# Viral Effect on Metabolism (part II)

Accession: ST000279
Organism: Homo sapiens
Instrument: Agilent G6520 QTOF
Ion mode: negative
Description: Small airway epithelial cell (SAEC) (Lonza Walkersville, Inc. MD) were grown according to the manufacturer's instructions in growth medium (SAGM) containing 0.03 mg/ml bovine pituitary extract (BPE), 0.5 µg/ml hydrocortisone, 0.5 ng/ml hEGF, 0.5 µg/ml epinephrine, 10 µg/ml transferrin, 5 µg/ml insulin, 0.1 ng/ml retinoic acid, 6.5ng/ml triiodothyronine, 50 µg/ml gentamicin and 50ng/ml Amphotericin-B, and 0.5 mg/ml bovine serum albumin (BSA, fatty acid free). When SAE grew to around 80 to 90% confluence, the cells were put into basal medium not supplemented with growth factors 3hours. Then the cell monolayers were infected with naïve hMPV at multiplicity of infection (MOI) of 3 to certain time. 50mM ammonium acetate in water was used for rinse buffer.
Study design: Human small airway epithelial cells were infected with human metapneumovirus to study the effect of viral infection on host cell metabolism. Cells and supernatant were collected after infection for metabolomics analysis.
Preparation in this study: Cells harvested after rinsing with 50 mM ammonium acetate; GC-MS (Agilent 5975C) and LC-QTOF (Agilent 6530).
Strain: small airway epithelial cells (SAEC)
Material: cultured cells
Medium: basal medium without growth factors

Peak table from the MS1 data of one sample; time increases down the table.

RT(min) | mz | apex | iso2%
7.54 | 195.047 | 1.1e3 | -
7.55 | 248.050 | 1.8e3 | -
7.55 | 494.968 | 1.8e3 | -
7.55 | 365.103 | 1.4e3 | -
7.55 | 291.106 | 1.2e3 | -
7.55 | 192.070 | 1.2e3 | -
7.57 | 282.249 | 1.1e3 | -
7.59 | 394.975 | 1.9e3 | -
7.59 | 391.090 | 1.5e3 | -
7.60 | 365.096 | 1.1e3 | -
7.60 | 165.021 | 1.1e3 | -
7.62 | 388.129 | 1.3e3 | -
7.65 | 144.995 | 1.4e3 | -
7.67 | 223.012 | 1.8e3 | -
7.67 | 244.992 | 1.1e3 | -
7.69 | 482.163 | 1.6e3 | -
7.69 | 391.093 | 1.5e3 | -
7.69 | 267.074 | 1.5e3 | -
7.70 | 129.050 | 1.8e3 | -
7.70 | 455.183 | 1.2e3 | -
7.72 | 291.121 | 1.5e3 | -
7.72 | 132.997 | 1.4e3 | -
7.74 | 430.979 | 1.7e3 | -
7.77 | 315.116 | 1.8e3 | -
7.79 | 195.046 | 1.0e3 | -
7.80 | 129.048 | 1.8e3 | -
7.80 | 498.140 | 1.5e3 | -
7.80 | 435.115 | 1.4e3 | -
7.80 | 279.003 | 1.1e3 | -
7.82 | 359.068 | 2.3e3 | -
7.82 | 279.006 | 1.2e3 | -
7.84 | 331.086 | 2.4e3 | -
7.84 | 530.965 | 1.2e3 | -
7.85 | 344.100 | 1.7e3 | -
7.85 | 359.128 | 1.6e3 | -
7.85 | 199.170 | 1.5e3 | -
7.85 | 237.090 | 1.3e3 | -
7.89 | 581.361 | 1.0e3 | -
7.90 | 449.127 | 1.5e3 | -
7.90 | 513.109 | 1.4e3 | -
7.90 | 287.101 | 1.4e3 | -
7.92 | 269.248 | 1.1e3 | -
7.92 | 146.174 | 1.0e3 | -
7.97 | 319.026 | 2.6e3 | -
7.97 | 223.014 | 1.7e3 | -
7.97 | 385.143 | 1.0e3 | -
7.99 | 498.218 | 1.1e3 | -
7.99 | 439.186 | 1.1e3 | -
7.99 | 580.962 | 1.0e3 | -
8.00 | 330.096 | 3.0e3 | -
8.00 | 665.187 | 2.7e3 | -
8.00 | 291.124 | 1.9e3 | -
8.00 | 311.168 | 1.3e3 | -
8.00 | 257.046 | 1.3e3 | -
8.02 | 129.046 | 1.9e3 | -
8.02 | 269.244 | 1.2e3 | -
8.04 | 263.034 | 2.4e3 | -
8.04 | 389.030 | 1.4e3 | -
8.05 | 430.975 | 1.7e3 | -
8.05 | 380.978 | 1.6e3 | -
8.05 | 129.091 | 1.2e3 | -
8.07 | 375.119 | 2.4e3 | -
8.07 | 519.118 | 2.1e3 | -
8.07 | 185.154 | 1.1e3 | -
8.07 | 229.045 | 1.1e3 | -
8.09 | 649.214 | 2.7e3 | -
8.09 | 384.143 | 2.4e3 | -
8.09 | 997.015 | 1.3e3 | -
8.09 | 426.154 | 1.2e3 | -
8.10 | 503.145 | 2.3e3 | -
8.10 | 455.181 | 1.5e3 | -
8.10 | 341.010 | 1.1e3 | -
8.10 | 293.178 | 1.1e3 | -
8.12 | 129.089 | 1.3e3 | -
8.12 | 243.039 | 1.1e3 | -
8.15 | 124.994 | 2.6e3 | -
8.15 | 168.046 | 2.6e3 | -
8.15 | 344.981 | 1.5e3 | -
8.17 | 257.047 | 1.1e3 | -
8.19 | 248.048 | 1.1e3 | -
8.22 | 539.120 | 2.4e3 | -
8.22 | 555.095 | 1.8e3 | 56
8.22 | 444.981 | 1.7e3 | -
8.22 | 541.115 | 1.2e3 | -
8.22 | 253.021 | 1.2e3 | -
8.22 | 344.093 | 1.2e3 | -
8.24 | 233.043 | 1.5e3 | -
8.24 | 372.082 | 1.1e3 | -
8.24 | 393.051 | 1.1e3 | -
8.25 | 269.247 | 1.2e3 | -
8.27 | 388.131 | 1.2e3 | -
8.27 | 388.816 | 1.1e3 | -
8.29 | 389.039 | 1.8e3 | -
8.29 | 267.077 | 1.1e3 | -
8.30 | 444.992 | 2.1e3 | -
8.34 | 220.993 | 1.6e3 | -
8.37 | 429.028 | 2.9e3 | -
8.37 | 127.154 | 1.3e3 | -
8.37 | 347.083 | 1.2e3 | -
8.37 | 244.987 | 1.1e3 | -
8.37 | 206.023 | 1.0e3 | -
8.39 | 281.248 | 2.4e3 | -
8.39 | 225.003 | 1.8e3 | -
8.40 | 447.000 | 1.3e3 | -
8.42 | 431.020 | 2.3e3 | -
8.44 | 431.010 | 2.1e3 | -
8.44 | 386.817 | 1.1e3 | -
8.47 | 488.986 | 1.0e3 | -
8.49 | 211.069 | 2.0e3 | -
8.49 | 487.278 | 1.8e3 | -
8.49 | 339.038 | 1.6e3 | -
8.50 | 262.976 | 3.0e3 | -
8.50 | 206.019 | 1.2e3 | -
8.52 | 365.263 | 1.6e3 | -
8.52 | 194.990 | 1.4e3 | -
8.52 | 488.981 | 1.2e3 | -
8.54 | 129.048 | 1.3e3 | -
8.54 | 486.988 | 1.2e3 | -
8.54 | 323.096 | 1.2e3 | -
8.57 | 320.934 | 1.8e3 | -
8.57 | 285.047 | 1.2e3 | -
8.57 | 265.021 | 1.2e3 | -
8.57 | 275.104 | 1.2e3 | -
8.57 | 413.105 | 1.1e3 | -
8.57 | 334.912 | 1.1e3 | -
8.59 | 257.068 | 1.9e3 | -
8.59 | 635.355 | 1.3e3 | -
8.59 | 327.015 | 1.1e3 | -
8.60 | 325.020 | 1.9e3 | -
8.60 | 388.130 | 1.8e3 | -
8.60 | 969.001 | 1.1e3 | -
8.62 | 318.936 | 1.9e3 | -
8.62 | 521.154 | 1.2e3 | -
8.62 | 489.272 | 1.2e3 | -
8.62 | 549.184 | 1.1e3 | -
8.65 | 378.892 | 1.4e3 | -
8.67 | 376.895 | 1.2e3 | -
8.67 | 468.241 | 1.1e3 | -
8.69 | 480.969 | 1.1e3 | -
8.70 | 276.049 | 2.6e3 | -
8.70 | 214.020 | 1.8e3 | -
8.74 | 316.063 | 2.4e3 | -
8.74 | 325.184 | 1.3e3 | -
8.74 | 418.091 | 1.1e3 | -
8.74 | 472.247 | 1.0e3 | -
8.75 | 233.002 | 1.8e3 | -
8.75 | 388.822 | 1.1e3 | -
8.77 | 317.092 | 1.2e3 | -
8.77 | 661.367 | 1.1e3 | -
8.79 | 298.990 | 1.4e3 | -
8.79 | 244.985 | 1.1e3 | -
8.80 | 339.035 | 2.3e3 | -
8.80 | 265.029 | 1.4e3 | -
8.80 | 275.052 | 1.3e3 | -
8.82 | 134.866 | 1.4e3 | -
8.84 | 132.920 | 1.1e3 | -
8.85 | 347.086 | 1.7e3 | -
8.85 | 413.108 | 1.5e3 | -
8.85 | 152.937 | 1.2e3 | -
8.85 | 132.867 | 1.1e3 | -
8.85 | 418.095 | 1.1e3 | -
8.87 | 148.989 | 1.8e3 | -
8.87 | 549.182 | 1.2e3 | -
8.87 | 201.042 | 1.0e3 | -
8.89 | 420.095 | 1.4e3 | -
8.89 | 201.038 | 1.0e3 | -
8.90 | 323.098 | 1.4e3 | -
8.90 | 307.007 | 1.2e3 | -
8.90 | 168.839 | 1.2e3 | -
8.92 | 277.051 | 1.4e3 | -
8.92 | 289.074 | 1.1e3 | -
8.92 | 489.267 | 1.0e3 | -
8.94 | 199.804 | 3.0e3 | -
8.94 | 241.217 | 2.3e3 | -
8.94 | 521.151 | 1.4e3 | -
8.94 | 344.981 | 1.1e3 | -
8.95 | 134.895 | 1.9e3 | -
8.95 | 251.063 | 1.9e3 | -
8.95 | 284.773 | 1.4e3 | -
8.95 | 161.999 | 1.4e3 | -
8.97 | 189.043 | 2.2e3 | -
8.97 | 258.921 | 1.5e3 | -
8.97 | 172.831 | 1.1e3 | -
8.99 | 230.987 | 2.5e3 | -
8.99 | 341.030 | 1.4e3 | -
8.99 | 327.937 | 1.3e3 | -
8.99 | 301.096 | 1.1e3 | -
8.99 | 427.125 | 1.1e3 | -
8.99 | 310.084 | 1.1e3 | -
8.99 | 315.112 | 1.1e3 | -
9.00 | 271.981 | 2.2e3 | -
9.00 | 208.935 | 1.6e3 | -
9.00 | 328.755 | 1.3e3 | -
9.00 | 154.880 | 1.3e3 | -
9.00 | 213.024 | 1.3e3 | -
9.00 | 325.183 | 1.1e3 | -
9.00 | 257.048 | 1.1e3 | -
9.02 | 269.979 | 2.9e3 | -
9.02 | 137.036 | 2.1e3 | -
9.02 | 272.795 | 1.7e3 | -
9.02 | 201.041 | 1.3e3 | -
9.02 | 365.261 | 1.2e3 | -
9.02 | 387.895 | 1.2e3 | -
9.02 | 388.819 | 1.1e3 | -
9.02 | 365.030 | 1.1e3 | -
9.04 | 250.040 | 2.3e3 | -
9.04 | 339.036 | 1.7e3 | -
9.04 | 325.028 | 1.7e3 | -
9.04 | 326.758 | 1.6e3 | -
9.04 | 251.069 | 1.5e3 | -
9.04 | 418.089 | 1.2e3 | -
9.04 | 430.976 | 1.2e3 | -
9.05 | 265.031 | 1.5e3 | -
9.05 | 271.153 | 1.2e3 | -
9.05 | 444.674 | 1.1e3 | -
9.07 | 210.842 | 1.5e3 | -
9.07 | 330.979 | 1.5e3 | -
9.07 | 208.845 | 1.4e3 | -
9.09 | 420.091 | 1.5e3 | -
9.09 | 421.093 | 1.5e3 | -
9.09 | 329.935 | 1.5e3 | -
9.09 | 119.136 | 1.3e3 | -
9.09 | 253.020 | 1.1e3 | -
9.09 | 289.074 | 1.1e3 | -
9.10 | 137.034 | 2.0e3 | -
9.10 | 164.836 | 1.4e3 | -
9.10 | 192.033 | 1.3e3 | -
9.10 | 191.019 | 1.1e3 | -
9.12 | 202.053 | 2.8e3 | -
9.12 | 535.167 | 2.3e3 | -
9.12 | 323.094 | 1.7e3 | -
9.12 | 404.073 | 1.1e3 | -
9.14 | 387.057 | 2.0e3 | -
9.14 | 413.104 | 1.8e3 | -
9.14 | 308.086 | 1.6e3 | -
9.14 | 301.091 | 1.1e3 | -
9.15 | 269.247 | 1.2e3 | -
9.15 | 201.045 | 1.2e3 | -
9.15 | 488.893 | 1.1e3 | -
9.15 | 544.853 | 1.1e3 | -
9.17 | 486.895 | 2.2e3 | -
9.17 | 530.877 | 2.2e3 | -
9.17 | 586.839 | 1.8e3 | -
9.17 | 549.189 | 1.5e3 | -
9.17 | 484.898 | 1.2e3 | -
9.17 | 844.937 | 1.2e3 | -
9.17 | 235.181 | 1.1e3 | -
9.17 | 706.993 | 1.1e3 | -
9.19 | 472.100 | 3.1e3 | -
9.19 | 368.982 | 2.5e3 | -
9.19 | 526.883 | 2.1e3 | -
9.19 | 790.959 | 1.8e3 | -
9.19 | 426.940 | 1.7e3 | -
9.19 | 588.836 | 1.6e3 | -
9.19 | 329.090 | 1.4e3 | -
9.19 | 532.060 | 1.3e3 | -
9.19 | 605.997 | 1.3e3 | -
9.19 | 908.054 | 1.2e3 | -
9.19 | 318.058 | 1.1e3 | -
9.19 | 474.921 | 1.1e3 | -
9.19 | 322.084 | 1.0e3 | -
9.20 | 530.059 | 1.7e3 | -
9.22 | 470.251 | 1.6e3 | -
9.22 | 848.916 | 1.2e3 | -
9.24 | 788.960 | 2.4e3 | -
9.24 | 134.895 | 2.2e3 | -
9.24 | 474.106 | 1.4e3 | -
9.24 | 744.967 | 1.2e3 | -
9.24 | 191.021 | 1.0e3 | -
9.25 | 732.999 | 2.6e3 | 29
9.25 | 674.222 | 2.6e3 | -
9.25 | 370.979 | 1.9e3 | -
9.25 | 388.824 | 1.0e3 | -
9.27 | 689.016 | 1.7e3 | -
9.27 | 428.941 | 1.6e3 | -
9.27 | 687.020 | 1.6e3 | -
9.27 | 413.965 | 1.4e3 | -
9.27 | 732.183 | 1.0e3 | -
9.29 | 114.023 | 2.0e3 | -
9.29 | 180.993 | 1.8e3 | -
9.29 | 394.157 | 1.1e3 | -
9.30 | 343.105 | 1.2e3 | -
9.30 | 201.042 | 1.1e3 | -
9.32 | 831.184 | 2.9e3 | -
9.32 | 515.145 | 2.4e3 | -
9.32 | 573.100 | 2.3e3 | -
9.32 | 786.963 | 1.2e3 | -
9.34 | 629.062 | 2.7e3 | -
9.34 | 413.044 | 1.7e3 | -
9.34 | 113.035 | 1.6e3 | -
9.34 | 430.959 | 1.1e3 | -
9.35 | 257.056 | 1.6e3 | -
9.37 | 780.028 | 1.4e3 | -
9.37 | 744.974 | 1.0e3 | -
9.39 | 214.047 | 1.8e3 | -
9.39 | 241.092 | 1.6e3 | -
9.40 | 457.149 | 1.5e3 | -
9.42 | 515.146 | 2.5e3 | -
9.44 | 518.183 | 1.3e3 | -
9.44 | 192.032 | 1.1e3 | -
9.45 | 819.207 | 2.4e3 | -
9.45 | 452.154 | 1.0e3 | -
9.47 | 775.224 | 1.7e3 | -
9.47 | 251.064 | 1.1e3 | -
9.50 | 411.048 | 2.5e3 | -
9.50 | 343.103 | 1.2e3 | -
9.52 | 631.058 | 2.6e3 | -
9.54 | 729.005 | 2.9e3 | -
9.54 | 559.125 | 2.8e3 | -
9.54 | 989.086 | 1.7e3 | -
9.55 | 313.021 | 3.1e3 | -
9.55 | 1041.041 | 1.6e3 | -
9.55 | 311.167 | 1.3e3 | -
9.55 | 325.184 | 1.2e3 | -
9.55 | 178.017 | 1.2e3 | -
9.55 | 520.169 | 1.1e3 | -
9.55 | 949.101 | 1.1e3 | -
9.57 | 209.075 | 2.2e3 | -
9.57 | 891.140 | 1.8e3 | -
9.57 | 118.971 | 1.2e3 | -
9.57 | 330.983 | 1.0e3 | -
9.59 | 527.125 | 2.0e3 | -
9.59 | 411.969 | 1.5e3 | -
9.59 | 231.061 | 1.4e3 | -
9.59 | 590.255 | 1.3e3 | -
9.60 | 833.182 | 2.0e3 | -
9.60 | 993.081 | 1.6e3 | -
9.60 | 428.937 | 1.5e3 | -
9.60 | 529.119 | 1.4e3 | -
9.60 | 1049.041 | 1.3e3 | -
9.60 | 832.187 | 1.2e3 | -
9.62 | 672.048 | 2.3e3 | -
9.62 | 729.240 | 2.2e3 | -
9.62 | 211.069 | 1.3e3 | -
9.62 | 470.253 | 1.2e3 | -
9.64 | 935.123 | 2.1e3 | 29
9.64 | 1051.040 | 1.1e3 | -
9.64 | 268.800 | 1.0e3 | -
9.65 | 846.920 | 1.1e3 | -
9.67 | 874.172 | 3.0e3 | -
9.67 | 991.085 | 2.5e3 | -
9.67 | 447.180 | 2.2e3 | -
9.67 | 527.131 | 1.8e3 | -
9.67 | 889.143 | 1.7e3 | -
9.67 | 251.069 | 1.7e3 | -
9.67 | 934.127 | 1.6e3 | -
9.67 | 432.948 | 1.2e3 | -
9.67 | 787.200 | 1.1e3 | -
9.69 | 148.983 | 2.7e3 | -
9.69 | 1193.206 | 2.6e3 | 49
9.69 | 315.112 | 1.3e3 | -
9.70 | 731.238 | 1.4e3 | -
9.70 | 269.248 | 1.2e3 | -
9.70 | 187.990 | 1.2e3 | -
9.70 | 168.966 | 1.0e3 | -
9.72 | 376.987 | 2.6e3 | -
9.72 | 1191.210 | 1.9e3 | -
9.72 | 409.059 | 1.9e3 | -
9.72 | 774.227 | 1.8e3 | -
9.72 | 651.299 | 1.7e3 | -
9.72 | 1136.249 | 1.7e3 | -
9.72 | 112.985 | 1.2e3 | -
9.74 | 377.050 | 3.0e3 | -
9.74 | 185.994 | 2.4e3 | -
9.74 | 241.088 | 1.8e3 | -
9.74 | 637.069 | 1.6e3 | -
9.74 | 1091.265 | 1.4e3 | -
9.74 | 434.943 | 1.0e3 | -
9.75 | 635.068 | 2.1e3 | -
9.75 | 446.074 | 1.7e3 | -
9.75 | 429.043 | 1.4e3 | -
9.75 | 910.383 | 1.4e3 | -
9.75 | 706.149 | 1.4e3 | -
9.77 | 453.092 | 1.6e3 | -
9.77 | 461.117 | 1.3e3 | -
9.77 | 379.048 | 1.3e3 | -
9.77 | 401.019 | 1.3e3 | -
9.77 | 895.150 | 1.1e3 | -
9.77 | 388.818 | 1.1e3 | -
9.79 | 931.362 | 1.7e3 | -
9.79 | 399.032 | 1.2e3 | -
9.79 | 448.068 | 1.0e3 | -
9.80 | 431.107 | 3.0e3 | -
9.80 | 661.097 | 2.7e3 | -
9.80 | 193.006 | 2.3e3 | -
9.80 | 839.201 | 2.3e3 | -
9.80 | 393.067 | 2.1e3 | -
9.80 | 1169.456 | 2.1e3 | -
9.80 | 524.298 | 1.6e3 | -
9.80 | 1097.272 | 1.4e3 | -
9.80 | 715.151 | 1.3e3 | -
9.80 | 966.228 | 1.0e3 | -
9.82 | 631.165 | 2.1e3 | -
9.82 | 683.074 | 1.2e3 | -
9.82 | 436.124 | 1.1e3 | -
9.84 | 909.381 | 3.1e3 | -
9.84 | 1034.308 | 2.0e3 | -
9.84 | 359.026 | 1.9e3 | -
9.85 | 921.178 | 1.4e3 | -
9.85 | 390.115 | 1.3e3 | -
